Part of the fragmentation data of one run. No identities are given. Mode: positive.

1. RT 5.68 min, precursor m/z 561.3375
    111.007(8%)
    171.006(8%)
    243.115(10%)
    275.197(8%)
    322.987(10%)
    327.184(8%)
    364.296(9%)
    409.242(9%)
    436.002(10%)
    448.713(9%)
    487.307(9%)
    490.098(9%)
    516.328(10%)
    517.093(11%)
    517.297(9%)
    540.821(13%)
    559.260(9%)
    561.337(100%)

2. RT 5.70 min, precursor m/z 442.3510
    93.069(7%)
    96.080(5%)
    145.050(6%)
    195.119(5%)
    201.157(6%)
    208.919(5%)
    215.069(6%)
    219.136(5%)
    231.104(5%)
    239.095(6%)
    255.166(5%)
    285.150(5%)
    292.168(6%)
    396.045(5%)
    423.329(5%)
    424.334(7%)
    440.372(5%)
    442.352(100%)

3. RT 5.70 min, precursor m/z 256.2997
    81.066(11%)
    107.086(8%)
    133.062(6%)
    134.063(7%)
    167.143(7%)
    203.122(8%)
    217.050(5%)
    219.177(5%)
    220.207(7%)
    221.921(10%)
    237.150(9%)
    238.212(8%)
    241.221(9%)
    252.960(4%)
    253.017(4%)
    256.301(100%)

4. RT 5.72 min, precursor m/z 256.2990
    93.069(16%)
    97.065(10%)
    97.118(9%)
    111.071(16%)
    139.099(13%)
    199.045(12%)
    237.228(12%)
    239.958(7%)
    256.300(100%)

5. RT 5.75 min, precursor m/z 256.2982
    99.045(22%)
    115.079(22%)
    123.071(16%)
    123.122(19%)
    125.092(30%)
    129.101(26%)
    163.115(22%)
    163.148(19%)
    212.196(11%)
    219.162(17%)
    219.208(16%)
    221.154(17%)
    227.152(39%)
    236.944(31%)
    238.108(21%)
    256.300(100%)

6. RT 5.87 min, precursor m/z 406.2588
    188.074(43%)
    194.117(25%)
    203.117(29%)
    209.072(22%)
    222.974(31%)
    240.116(25%)
    249.104(28%)
    271.121(21%)
    279.889(30%)
    288.155(23%)
    290.180(22%)
    327.845(28%)
    351.123(25%)
    356.205(23%)
    377.239(24%)
    388.893(42%)
    403.179(25%)
    406.257(100%)

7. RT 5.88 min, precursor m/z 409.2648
    117.090(24%)
    140.146(23%)
    175.114(20%)
    177.114(26%)
    191.181(24%)
    216.892(24%)
    261.152(19%)
    295.075(24%)
    332.857(20%)
    339.029(21%)
    342.356(20%)
    346.140(24%)
    366.044(29%)
    385.150(19%)
    401.676(25%)
    406.756(22%)
    407.177(53%)
    409.265(100%)

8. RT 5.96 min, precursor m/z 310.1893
    128.107(6%)
    173.052(7%)
    173.082(9%)
    174.093(14%)
    175.098(7%)
    191.062(15%)
    202.101(7%)
    203.110(22%)
    204.111(10%)
    232.933(8%)
    249.094(11%)
    251.179(7%)
    281.164(7%)
    289.131(19%)
    289.170(22%)
    307.142(12%)
    308.331(15%)
    310.190(100%)

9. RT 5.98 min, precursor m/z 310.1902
    135.049(11%)
    145.069(10%)
    165.087(10%)
    174.088(17%)
    176.085(9%)
    183.098(10%)
    189.043(8%)
    191.058(12%)
    203.110(39%)
    209.077(8%)
    229.075(13%)
    232.128(24%)
    249.104(19%)
    280.345(8%)
    289.133(9%)
    308.156(11%)
    308.327(11%)
    310.189(100%)

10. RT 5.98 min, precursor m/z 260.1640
    109.025(17%)
    123.117(16%)
    133.064(13%)
    165.084(18%)
    173.050(13%)
    174.092(18%)
    176.074(18%)
    191.057(17%)
    200.091(12%)
    203.062(14%)
    203.114(41%)
    204.117(16%)
    205.909(20%)
    235.081(13%)
    247.062(14%)
    249.104(21%)
    251.947(24%)
    260.161(100%)

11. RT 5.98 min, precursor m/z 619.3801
    116.107(15%)
    209.973(10%)
    211.112(12%)
    243.938(11%)
    245.153(11%)
    260.159(15%)
    352.029(13%)
    375.160(10%)
    415.268(14%)
    433.842(13%)
    437.300(12%)
    482.807(11%)
    497.271(10%)
    523.220(10%)
    526.926(12%)
    587.054(13%)
    604.788(14%)
    619.383(100%)

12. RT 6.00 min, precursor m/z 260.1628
    121.099(9%)
    145.071(8%)
    154.077(21%)
    174.069(7%)
    174.090(10%)
    184.099(6%)
    185.101(6%)
    191.057(8%)
    203.108(8%)
    212.916(12%)
    228.978(12%)
    231.138(7%)
    243.137(7%)
    249.041(7%)
    249.098(6%)
    250.130(7%)
    257.931(8%)
    260.164(100%)

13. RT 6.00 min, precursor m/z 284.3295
    107.086(9%)
    126.947(2%)
    143.106(9%)
    229.955(7%)
    240.224(6%)
    242.282(9%)
    243.155(6%)
    253.010(2%)
    262.929(12%)
    265.233(6%)
    266.912(8%)
    284.329(100%)

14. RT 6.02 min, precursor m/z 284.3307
    133.062(8%)
    169.126(8%)
    207.049(11%)
    210.081(8%)
    217.077(5%)
    231.087(7%)
    238.231(6%)
    247.069(8%)
    265.224(7%)
    270.916(9%)
    284.331(100%)

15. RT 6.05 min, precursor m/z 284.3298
    83.089(17%)
    113.059(21%)
    171.113(16%)
    181.161(18%)
    194.911(18%)
    207.173(12%)
    209.034(14%)
    230.917(21%)
    251.126(17%)
    284.328(100%)

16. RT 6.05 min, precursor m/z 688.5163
    131.107(94%)
    132.110(22%)
    143.097(23%)
    161.097(29%)
    175.133(21%)
    189.149(21%)
    191.038(22%)
    229.059(24%)
    247.172(23%)
    256.877(23%)
    284.103(23%)
    351.134(27%)
    365.137(28%)
    443.034(24%)
    513.361(30%)
    671.495(27%)
    671.530(33%)
    688.524(100%)

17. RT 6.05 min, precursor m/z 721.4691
    107.090(16%)
    261.130(14%)
    272.259(12%)
    277.094(13%)
    315.186(14%)
    337.883(14%)
    356.107(13%)
    399.055(12%)
    416.012(16%)
    437.654(12%)
    461.845(14%)
    513.325(16%)
    545.953(14%)
    548.352(14%)
    580.008(16%)
    655.357(13%)
    711.383(13%)
    721.471(100%)

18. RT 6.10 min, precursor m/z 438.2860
    99.082(8%)
    117.094(5%)
    157.110(6%)
    180.020(5%)
    204.117(6%)
    231.089(6%)
    233.174(7%)
    241.101(5%)
    273.167(5%)
    315.080(5%)
    315.185(7%)
    331.217(6%)
    391.008(8%)
    435.782(7%)
    436.278(12%)
    436.327(7%)
    436.784(5%)
    438.288(100%)

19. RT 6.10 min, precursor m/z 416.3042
    115.077(16%)
    117.070(13%)
    117.091(66%)
    118.089(20%)
    136.004(16%)
    175.101(14%)
    175.132(100%)
    233.177(31%)
    291.222(13%)
    309.222(29%)
    349.110(14%)
    367.271(18%)
    369.247(16%)
    375.847(23%)
    379.159(17%)
    384.229(21%)
    394.330(14%)
    414.275(18%)

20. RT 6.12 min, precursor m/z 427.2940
    99.085(29%)
    117.066(35%)
    117.094(54%)
    117.126(47%)
    161.124(28%)
    175.134(49%)
    176.132(29%)
    176.990(28%)
    233.174(100%)
    309.197(35%)
    313.160(32%)
    329.884(32%)
    331.211(38%)
    352.874(28%)
    354.140(33%)
    382.844(29%)
    387.256(32%)
    399.209(35%)

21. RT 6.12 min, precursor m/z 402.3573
    85.030(25%)
    105.033(21%)
    141.095(15%)
    219.059(18%)
    283.263(100%)
    283.314(22%)
    284.263(31%)
    284.293(22%)
    285.275(17%)
    319.222(20%)
    341.108(18%)
    368.865(16%)
    373.172(20%)
    373.280(17%)
    383.144(27%)
    400.249(22%)
    400.339(38%)
    402.356(92%)

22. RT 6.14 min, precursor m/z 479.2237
    95.085(7%)
    115.113(7%)
    173.155(8%)
    192.176(7%)
    220.207(10%)
    221.109(7%)
    251.145(7%)
    299.053(7%)
    322.132(7%)
    335.182(7%)
    342.194(9%)
    407.203(20%)
    408.222(7%)
    421.238(9%)
    433.308(9%)
    442.404(8%)
    452.442(8%)
    479.226(100%)

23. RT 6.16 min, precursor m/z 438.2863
    90.062(19%)
    98.070(17%)
    117.092(19%)
    123.044(20%)
    149.119(16%)
    194.066(23%)
    227.205(17%)
    228.204(19%)
    233.183(16%)
    261.175(16%)
    276.991(20%)
    305.169(17%)
    307.149(17%)
    375.133(19%)
    381.190(19%)
    435.787(20%)
    436.200(41%)
    438.290(100%)

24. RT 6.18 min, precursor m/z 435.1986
    109.104(33%)
    133.091(37%)
    218.137(31%)
    220.124(26%)
    227.200(31%)
    249.075(26%)
    277.889(28%)
    285.174(25%)
    313.202(35%)
    363.178(66%)
    364.179(25%)
    365.183(27%)
    372.259(29%)
    386.946(29%)
    405.850(31%)
    418.977(26%)
    419.175(46%)
    435.196(100%)

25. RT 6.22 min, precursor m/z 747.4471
    197.060(18%)
    211.109(21%)
    227.122(20%)
    245.193(22%)
    290.913(20%)
    313.177(17%)
    350.872(21%)
    407.999(28%)
    452.950(22%)
    453.001(20%)
    461.249(22%)
    477.305(17%)
    480.465(21%)
    529.150(20%)
    547.269(19%)
    592.844(18%)
    642.203(24%)
    747.445(100%)

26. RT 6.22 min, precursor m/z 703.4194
    133.096(11%)
    157.117(10%)
    177.106(11%)
    271.185(14%)
    289.146(10%)
    335.252(15%)
    383.179(14%)
    419.258(11%)
    420.225(11%)
    437.250(10%)
    522.296(11%)
    560.198(15%)
    572.282(14%)
    629.408(25%)
    639.345(15%)
    645.842(18%)
    684.419(12%)
    703.423(100%)

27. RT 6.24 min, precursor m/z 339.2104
    173.088(12%)
    174.091(27%)
    191.054(9%)
    203.113(44%)
    204.114(11%)
    229.076(17%)
    232.134(14%)
    245.078(10%)
    249.076(10%)
    249.099(15%)
    270.133(9%)
    271.125(10%)
    281.173(9%)
    307.150(9%)
    310.190(12%)
    337.114(10%)
    337.367(20%)
    339.212(100%)

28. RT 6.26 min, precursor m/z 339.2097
    115.075(6%)
    145.069(7%)
    174.088(11%)
    189.039(6%)
    191.058(7%)
    203.113(32%)
    226.118(7%)
    227.086(7%)
    231.094(9%)
    232.136(8%)
    233.131(6%)
    249.102(15%)
    283.147(7%)
    289.128(14%)
    310.182(11%)
    310.693(9%)
    311.186(12%)
    339.210(100%)

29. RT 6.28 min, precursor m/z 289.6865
    152.098(19%)
    154.042(20%)
    159.078(17%)
    173.080(19%)
    174.091(76%)
    189.053(17%)
    203.112(100%)
    204.117(29%)
    223.089(20%)
    228.006(26%)
    231.091(28%)
    231.153(19%)
    232.134(35%)
    235.931(19%)
    249.101(22%)
    251.104(19%)
    261.120(22%)
    271.113(26%)

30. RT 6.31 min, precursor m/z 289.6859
    173.050(12%)
    173.065(13%)
    174.091(31%)
    183.098(14%)
    191.062(14%)
    192.060(10%)
    203.112(76%)
    204.108(11%)
    213.902(11%)
    229.074(14%)
    231.093(23%)
    231.139(13%)
    232.135(11%)
    243.208(10%)
    249.106(17%)
    267.120(10%)
    270.009(11%)
    289.688(100%)

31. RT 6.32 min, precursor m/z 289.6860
    133.016(13%)
    151.008(12%)
    154.080(14%)
    173.052(23%)
    174.094(25%)
    185.038(14%)
    189.045(18%)
    191.060(13%)
    203.112(70%)
    204.106(18%)
    209.069(18%)
    229.910(12%)
    231.089(26%)
    232.138(12%)
    247.090(15%)
    254.089(12%)
    263.126(17%)
    289.688(100%)

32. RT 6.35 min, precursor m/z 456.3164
    81.031(17%)
    117.092(100%)
    171.118(13%)
    175.132(39%)
    175.175(14%)
    176.138(24%)
    177.128(14%)
    215.142(15%)
    233.175(28%)
    255.158(13%)
    291.218(23%)
    293.234(14%)
    314.193(18%)
    331.210(14%)
    350.052(15%)
    368.892(13%)
    387.233(16%)
    403.287(15%)

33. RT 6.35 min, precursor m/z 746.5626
    131.100(81%)
    159.111(60%)
    181.118(65%)
    189.154(67%)
    320.170(91%)
    361.884(63%)
    378.853(67%)
    421.186(67%)
    457.988(100%)
    505.194(65%)
    581.183(58%)
    628.126(60%)
    629.419(65%)
    658.337(70%)
    702.708(72%)
    717.578(65%)
    744.983(74%)
    746.564(84%)

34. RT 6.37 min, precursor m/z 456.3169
    81.029(34%)
    117.093(100%)
    118.097(25%)
    175.132(49%)
    202.904(25%)
    233.172(34%)
    244.163(33%)
    251.180(33%)
    255.158(23%)
    264.161(25%)
    291.220(22%)
    305.243(22%)
    331.211(39%)
    371.236(26%)
    374.686(24%)
    414.315(24%)
    417.450(27%)
    443.482(38%)

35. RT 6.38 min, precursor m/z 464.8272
    81.029(87%)
    117.090(89%)
    177.112(77%)
    186.132(79%)
    215.149(68%)
    223.137(77%)
    231.180(72%)
    232.132(72%)
    233.173(68%)
    249.104(66%)
    273.167(68%)
    290.163(79%)
    291.220(100%)
    319.692(72%)
    385.233(77%)
    388.991(79%)
    435.282(100%)
    463.301(72%)

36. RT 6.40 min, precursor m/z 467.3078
    85.098(8%)
    117.091(9%)
    173.146(8%)
    175.130(7%)
    193.138(8%)
    195.069(7%)
    292.223(8%)
    389.252(7%)
    397.708(8%)
    420.663(7%)
    440.802(7%)
    445.246(7%)
    448.293(7%)
    456.817(7%)
    464.305(11%)
    464.803(12%)
    465.326(14%)
    467.311(100%)

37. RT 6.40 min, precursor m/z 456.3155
    99.078(19%)
    116.991(24%)
    117.091(100%)
    173.109(20%)
    175.127(20%)
    233.184(22%)
    235.189(22%)
    255.160(26%)
    265.253(22%)
    283.143(22%)
    291.227(25%)
    313.204(20%)
    325.175(27%)
    341.815(26%)
    371.248(22%)
    389.246(29%)
    412.833(24%)
    447.296(24%)

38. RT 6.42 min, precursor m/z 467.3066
    99.043(13%)
    109.102(12%)
    117.088(21%)
    144.116(9%)
    213.090(9%)
    214.127(9%)
    232.973(12%)
    235.103(10%)
    236.859(12%)
    272.801(12%)
    294.128(11%)
    348.679(9%)
    430.498(11%)
    437.180(14%)
    439.225(11%)
    441.291(11%)
    465.316(22%)
    467.309(100%)

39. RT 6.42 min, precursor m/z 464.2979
    97.069(92%)
    101.097(80%)
    109.107(80%)
    175.135(72%)
    231.047(65%)
    231.968(98%)
    235.152(60%)
    244.907(68%)
    252.150(65%)
    281.163(78%)
    291.147(92%)
    303.100(70%)
    337.261(100%)
    347.163(78%)
    391.209(62%)
    429.288(62%)
    460.155(65%)
    462.217(60%)

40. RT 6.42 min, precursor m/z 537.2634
    115.112(8%)
    117.094(13%)
    141.089(8%)
    159.136(9%)
    173.149(8%)
    175.114(8%)
    175.143(8%)
    219.173(10%)
    251.199(10%)
    289.238(9%)
    389.238(12%)
    390.870(9%)
    432.666(9%)
    438.134(9%)
    465.243(19%)
    478.965(9%)
    527.306(9%)
    537.267(100%)

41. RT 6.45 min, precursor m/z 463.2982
    99.082(11%)
    117.087(12%)
    127.151(13%)
    139.113(13%)
    159.116(11%)
    161.114(15%)
    189.162(11%)
    215.191(11%)
    223.205(11%)
    243.121(11%)
    281.179(14%)
    286.817(11%)
    302.209(13%)
    308.903(12%)
    339.389(16%)
    373.203(13%)
    385.291(12%)
    463.305(100%)

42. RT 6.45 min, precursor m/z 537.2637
    115.095(25%)
    115.110(39%)
    123.119(21%)
    173.153(69%)
    231.193(36%)
    251.072(18%)
    270.172(24%)
    317.283(18%)
    372.215(20%)
    417.165(17%)
    417.202(26%)
    433.188(21%)
    465.241(20%)
    473.359(19%)
    506.802(26%)
    509.923(20%)
    534.341(37%)
    537.266(100%)

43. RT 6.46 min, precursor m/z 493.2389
    83.049(3%)
    89.059(3%)
    113.056(3%)
    127.075(3%)
    178.118(3%)
    243.938(3%)
    267.114(3%)
    288.922(4%)
    292.893(3%)
    349.194(3%)
    355.231(3%)
    421.217(22%)
    422.221(5%)
    477.014(3%)
    490.315(3%)
    491.175(4%)
    491.290(3%)
    493.240(100%)

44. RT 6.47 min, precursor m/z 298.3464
    109.102(5%)
    127.075(8%)
    137.138(8%)
    212.858(7%)
    240.168(4%)
    240.236(7%)
    251.242(12%)
    256.137(6%)
    261.223(7%)
    263.239(5%)
    267.062(4%)
    278.933(8%)
    279.236(8%)
    288.263(7%)
    296.342(8%)
    298.350(100%)

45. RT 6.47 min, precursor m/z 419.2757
    135.047(8%)
    260.866(9%)
    280.909(15%)
    288.915(8%)
    292.235(7%)
    293.087(7%)
    293.865(9%)
    295.153(9%)
    312.100(9%)
    321.068(6%)
    352.205(6%)
    359.259(7%)
    380.261(8%)
    382.863(11%)
    383.160(10%)
    397.194(9%)
    414.043(11%)
    419.277(100%)

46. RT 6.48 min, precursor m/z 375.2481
    115.961(15%)
    182.086(11%)
    195.127(18%)
    249.109(11%)
    251.066(18%)
    263.080(14%)
    293.865(13%)
    299.939(6%)
    318.806(13%)
    321.196(18%)
    355.085(13%)
    357.253(18%)
    358.233(11%)
    359.206(13%)
    373.214(8%)
    373.268(13%)
    373.746(20%)
    375.248(100%)

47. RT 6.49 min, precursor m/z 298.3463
    83.085(7%)
    109.109(8%)
    133.104(9%)
    149.129(6%)
    151.110(9%)
    165.140(9%)
    167.140(6%)
    168.102(8%)
    173.109(7%)
    207.178(7%)
    216.904(6%)
    233.231(12%)
    252.241(7%)
    255.208(8%)
    263.239(7%)
    281.263(7%)
    289.153(10%)
    298.346(100%)

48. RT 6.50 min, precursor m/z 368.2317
    99.070(15%)
    153.149(13%)
    176.096(12%)
    203.077(13%)
    203.111(48%)
    209.071(12%)
    213.079(13%)
    227.128(14%)
    231.088(13%)
    232.131(50%)
    234.099(13%)
    261.155(16%)
    289.134(15%)
    290.115(16%)
    329.165(14%)
    345.218(14%)
    347.182(36%)
    368.232(100%)

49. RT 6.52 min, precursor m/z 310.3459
    169.100(7%)
    193.154(5%)
    225.056(8%)
    235.069(6%)
    245.103(9%)
    251.081(6%)
    285.301(5%)
    302.905(9%)
    308.179(6%)
    308.371(2%)
    310.345(100%)

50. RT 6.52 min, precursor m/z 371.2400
    85.026(18%)
    107.053(20%)
    154.079(24%)
    157.102(21%)
    201.168(15%)
    203.105(16%)
    204.122(16%)
    207.012(17%)
    211.069(17%)
    212.082(22%)
    227.122(14%)
    249.097(20%)
    279.232(15%)
    292.137(20%)
    361.716(28%)
    368.734(20%)
    369.237(31%)
    371.240(100%)

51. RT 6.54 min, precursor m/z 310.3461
    123.082(4%)
    141.067(5%)
    218.873(4%)
    220.098(5%)
    227.101(6%)
    234.126(3%)
    292.167(3%)
    301.144(3%)
    306.280(3%)
    308.273(5%)
    310.347(100%)

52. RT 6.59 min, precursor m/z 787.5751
    117.092(47%)
    131.107(100%)
    189.149(81%)
    190.153(31%)
    207.161(38%)
    234.172(26%)
    247.191(19%)
    305.231(74%)
    445.287(19%)
    483.328(20%)
    493.318(20%)
    535.104(20%)
    555.321(25%)
    555.837(20%)
    565.258(20%)
    657.029(24%)
    675.742(23%)
    719.484(33%)

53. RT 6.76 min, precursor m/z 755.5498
    99.080(37%)
    101.097(7%)
    115.076(14%)
    117.091(13%)
    157.123(100%)
    158.126(9%)
    159.135(3%)
    175.134(16%)
    176.135(3%)
    215.165(46%)
    216.167(9%)
    233.175(14%)
    273.206(15%)
    274.209(3%)
    291.216(8%)
    331.248(7%)
    349.262(4%)
    755.550(13%)

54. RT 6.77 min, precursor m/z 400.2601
    116.081(5%)
    231.089(4%)
    234.120(5%)
    261.143(4%)
    263.151(5%)
    271.119(5%)
    317.194(4%)
    329.168(6%)
    349.148(5%)
    349.188(4%)
    349.221(6%)
    368.240(4%)
    382.232(5%)
    389.259(5%)
    397.258(6%)
    397.757(14%)
    398.256(16%)
    400.260(100%)

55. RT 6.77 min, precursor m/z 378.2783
    97.065(14%)
    99.082(35%)
    115.076(16%)
    117.062(22%)
    117.090(100%)
    157.124(74%)
    157.995(15%)
    158.120(16%)
    175.133(86%)
    176.135(27%)
    177.106(14%)
    177.138(15%)
    215.166(14%)
    233.174(41%)
    251.190(22%)
    291.213(16%)
    349.248(16%)
    350.272(17%)

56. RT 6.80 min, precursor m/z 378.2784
    81.070(11%)
    99.079(17%)
    100.084(14%)
    115.075(52%)
    117.091(100%)
    158.126(16%)
    160.130(12%)
    169.118(13%)
    175.133(31%)
    176.142(17%)
    207.215(12%)
    217.059(14%)
    220.887(16%)
    233.173(49%)
    271.244(12%)
    309.246(13%)
    358.720(14%)
    368.261(12%)

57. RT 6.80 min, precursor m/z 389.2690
    99.081(58%)
    101.091(22%)
    115.077(40%)
    117.091(100%)
    157.093(25%)
    157.122(58%)
    157.150(19%)
    159.123(20%)
    175.130(98%)
    177.120(22%)
    219.206(23%)
    233.174(52%)
    234.157(21%)
    273.164(20%)
    291.220(35%)
    331.221(20%)
    349.273(19%)
    353.227(20%)

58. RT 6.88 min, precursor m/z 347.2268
    115.114(2%)
    154.069(2%)
    174.088(6%)
    191.061(4%)
    202.118(2%)
    203.112(15%)
    213.081(3%)
    223.145(2%)
    231.089(2%)
    232.134(7%)
    247.085(2%)
    249.099(6%)
    289.133(2%)
    307.142(5%)
    308.141(3%)
    309.153(2%)
    329.163(2%)
    347.227(100%)

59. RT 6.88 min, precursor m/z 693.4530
    177.125(3%)
    207.014(4%)
    208.085(5%)
    249.063(5%)
    287.124(4%)
    333.180(4%)
    347.723(5%)
    356.215(6%)
    357.208(4%)
    361.394(4%)
    365.213(4%)
    399.233(5%)
    423.182(5%)
    431.018(4%)
    490.138(4%)
    597.447(6%)
    691.355(4%)
    693.454(100%)

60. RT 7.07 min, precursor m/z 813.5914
    99.081(28%)
    101.095(5%)
    115.075(7%)
    117.091(12%)
    157.123(100%)
    158.126(9%)
    159.137(11%)
    175.133(21%)
    176.134(4%)
    215.166(42%)
    216.168(8%)
    233.175(20%)
    273.206(19%)
    291.216(6%)
    331.247(5%)
    349.262(6%)
    465.344(4%)
    813.595(12%)

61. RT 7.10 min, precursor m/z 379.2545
    122.101(28%)
    124.049(21%)
    133.014(22%)
    231.093(25%)
    231.144(31%)
    232.132(31%)
    248.084(23%)
    291.139(21%)
    291.185(22%)
    309.142(22%)
    329.166(26%)
    348.225(22%)
    349.129(21%)
    367.184(25%)
    376.751(82%)
    377.253(100%)
    377.747(45%)
    379.258(87%)

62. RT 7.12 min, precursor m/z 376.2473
    174.093(8%)
    191.056(10%)
    203.111(18%)
    231.089(6%)
    231.142(5%)
    232.132(11%)
    233.138(4%)
    234.136(4%)
    247.081(5%)
    249.100(8%)
    260.172(4%)
    261.157(8%)
    289.133(10%)
    290.177(6%)
    307.142(9%)
    347.175(9%)
    347.234(5%)
    376.248(100%)

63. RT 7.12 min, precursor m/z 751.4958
    209.014(2%)
    249.057(3%)
    297.111(2%)
    307.116(3%)
    385.239(9%)
    385.739(8%)
    386.238(4%)
    386.726(4%)
    387.723(3%)
    391.750(3%)
    421.178(2%)
    423.202(3%)
    477.158(2%)
    540.273(5%)
    597.318(3%)
    655.371(3%)
    686.971(3%)
    751.496(100%)

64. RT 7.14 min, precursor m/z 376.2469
    173.045(2%)
    174.092(4%)
    191.058(3%)
    203.112(14%)
    232.129(6%)
    232.271(2%)
    234.133(2%)
    249.105(3%)
    261.152(4%)
    271.132(4%)
    287.118(3%)
    289.130(6%)
    307.142(7%)
    318.198(3%)
    347.176(7%)
    347.227(5%)
    348.176(4%)
    376.248(100%)

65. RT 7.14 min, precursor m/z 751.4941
    172.120(4%)
    174.067(3%)
    192.030(3%)
    249.047(3%)
    309.103(4%)
    367.146(3%)
    385.235(4%)
    385.734(6%)
    386.243(5%)
    387.240(4%)
    454.189(4%)
    592.592(3%)
    597.326(3%)
    599.355(3%)
    604.847(3%)
    659.349(4%)
    749.512(3%)
    751.495(100%)

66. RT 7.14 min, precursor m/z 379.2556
    115.113(20%)
    117.115(19%)
    173.158(32%)
    174.091(20%)
    174.156(15%)
    204.108(16%)
    231.089(15%)
    232.135(16%)
    233.128(17%)
    262.141(22%)
    307.130(16%)
    368.230(20%)
    376.250(17%)
    376.415(18%)
    376.753(34%)
    377.252(29%)
    377.751(25%)
    379.251(100%)

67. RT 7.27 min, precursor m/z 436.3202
    81.071(6%)
    89.065(7%)
    99.081(28%)
    101.096(5%)
    115.076(18%)
    117.092(100%)
    118.096(6%)
    135.106(8%)
    157.122(23%)
    159.132(5%)
    175.106(6%)
    175.134(62%)
    176.139(5%)
    177.106(4%)
    233.177(24%)
    291.217(14%)
    407.302(7%)
    417.256(4%)

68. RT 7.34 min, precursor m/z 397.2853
    81.031(12%)
    101.095(14%)
    115.076(10%)
    115.112(72%)
    116.114(7%)
    117.091(100%)
    118.094(7%)
    135.100(7%)
    173.117(9%)
    173.153(34%)
    174.155(6%)
    175.133(79%)
    176.135(17%)
    231.197(11%)
    233.175(44%)
    234.176(5%)
    291.216(21%)
    349.257(13%)

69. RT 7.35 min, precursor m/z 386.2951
    99.081(9%)
    101.095(8%)
    115.074(10%)
    115.112(38%)
    117.092(100%)
    118.095(10%)
    135.101(4%)
    157.122(5%)
    173.116(5%)
    173.153(26%)
    175.134(59%)
    176.137(7%)
    233.175(32%)
    234.178(7%)
    251.187(6%)
    291.217(14%)
    349.261(4%)
    367.269(4%)

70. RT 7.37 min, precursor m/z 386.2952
    77.061(3%)
    99.081(5%)
    101.097(3%)
    115.075(12%)
    115.112(35%)
    116.114(4%)
    117.091(100%)
    118.094(7%)
    135.101(4%)
    173.121(4%)
    173.154(23%)
    175.133(51%)
    176.135(11%)
    233.174(30%)
    234.176(5%)
    291.218(12%)
    309.223(5%)
    367.267(3%)

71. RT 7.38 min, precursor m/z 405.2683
    115.113(17%)
    171.139(14%)
    173.152(17%)
    174.089(8%)
    191.059(9%)
    195.126(9%)
    203.113(22%)
    229.101(9%)
    231.092(12%)
    232.132(19%)
    250.110(9%)
    289.133(21%)
    303.130(9%)
    307.141(16%)
    347.174(17%)
    376.248(23%)
    391.341(25%)
    405.269(100%)

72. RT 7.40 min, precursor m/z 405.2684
    82.037(8%)
    87.034(7%)
    115.111(14%)
    117.090(10%)
    155.080(7%)
    173.050(8%)
    174.095(13%)
    177.115(8%)
    185.130(7%)
    195.124(17%)
    203.111(21%)
    231.094(11%)
    232.130(16%)
    261.153(14%)
    290.185(10%)
    347.173(10%)
    391.343(33%)
    405.269(100%)

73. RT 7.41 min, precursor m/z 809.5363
    174.153(8%)
    188.035(4%)
    208.007(7%)
    334.228(4%)
    334.913(4%)
    352.732(4%)
    369.271(7%)
    369.308(6%)
    414.217(6%)
    423.182(5%)
    517.320(8%)
    617.336(6%)
    757.164(5%)
    790.679(4%)
    799.687(4%)
    807.506(4%)
    807.766(4%)
    809.539(100%)

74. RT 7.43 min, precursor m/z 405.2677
    81.050(30%)
    115.109(42%)
    133.088(29%)
    139.073(29%)
    173.154(29%)
    177.109(51%)
    190.029(29%)
    195.122(47%)
    230.010(29%)
    251.158(40%)
    271.129(29%)
    289.133(30%)
    290.173(30%)
    347.166(31%)
    348.147(27%)
    376.253(29%)
    391.345(56%)
    405.272(100%)

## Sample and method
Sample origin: Homo sapiens
Mass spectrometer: maXis
Preparation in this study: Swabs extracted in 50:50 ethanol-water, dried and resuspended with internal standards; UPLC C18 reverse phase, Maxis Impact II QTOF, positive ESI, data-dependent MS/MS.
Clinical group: healthy
Time: Week 7
Material: skin swab, armpit
Method: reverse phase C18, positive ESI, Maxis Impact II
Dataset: Lululemon clothes study
Tags: clothes, beauty
